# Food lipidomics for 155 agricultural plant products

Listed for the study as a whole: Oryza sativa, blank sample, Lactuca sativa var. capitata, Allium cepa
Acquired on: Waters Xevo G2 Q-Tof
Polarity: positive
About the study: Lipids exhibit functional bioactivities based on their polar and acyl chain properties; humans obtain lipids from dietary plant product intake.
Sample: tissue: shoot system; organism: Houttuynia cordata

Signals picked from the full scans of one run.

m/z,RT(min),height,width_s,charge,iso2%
733.662,8.98,1.9e3,8,-,-
395.370,8.98,1.3e3,9,-,-
781.500,8.98,1.1e3,9,-,-
783.505,8.98,8.4e2,9,-,-
1048.935,8.98,7.5e2,6,-,-
1370.247,8.98,6.8e2,5,-,-
907.765,8.98,5.0e2,6,-,-
850.803,8.98,4.9e2,6,-,-
299.274,8.98,4.3e2,5,-,-
1028.885,9.00,1.5e3,8,-,-
395.365,9.00,1.4e3,15,-,-
953.856,9.00,1.2e3,10,-,-
675.618,9.00,9.0e2,11,-,-
375.323,9.00,8.3e2,12,-,-
990.834,9.00,7.9e2,9,-,-
427.381,9.00,7.5e2,10,-,-
696.652,9.00,4.1e2,6,-,-
1091.977,9.00,3.6e2,13,-,-
836.766,9.00,3.1e2,11,-,-
1113.965,9.00,2.9e2,8,-,-
758.561,9.00,2.8e2,8,-,-
1008.850,9.00,2.8e2,12,-,-
978.825,9.02,1.9e3,8,-,-
838.782,9.02,1.2e3,13,-,-
1006.842,9.02,6.2e2,9,-,-
689.619,9.02,5.1e2,9,-,-
1030.882,9.02,4.8e2,7,-,-
1382.277,9.04,1.5e3,6,-,-
872.583,9.04,1.4e3,14,-,-
930.846,9.04,1.0e3,8,-,-
762.679,9.04,4.4e2,9,-,-
1091.957,9.04,3.2e2,14,-,-
693.456,9.04,3.1e2,9,-,-
1381.250,9.06,1.2e3,5,-,-
1069.924,9.06,4.6e2,7,-,-
940.842,9.06,3.7e2,7,-,-
191.183,9.09,1.2e3,5,-,-
203.181,9.09,1.1e3,7,-,-
299.277,9.09,6.6e2,7,-,-
852.797,9.09,5.8e2,4,-,-
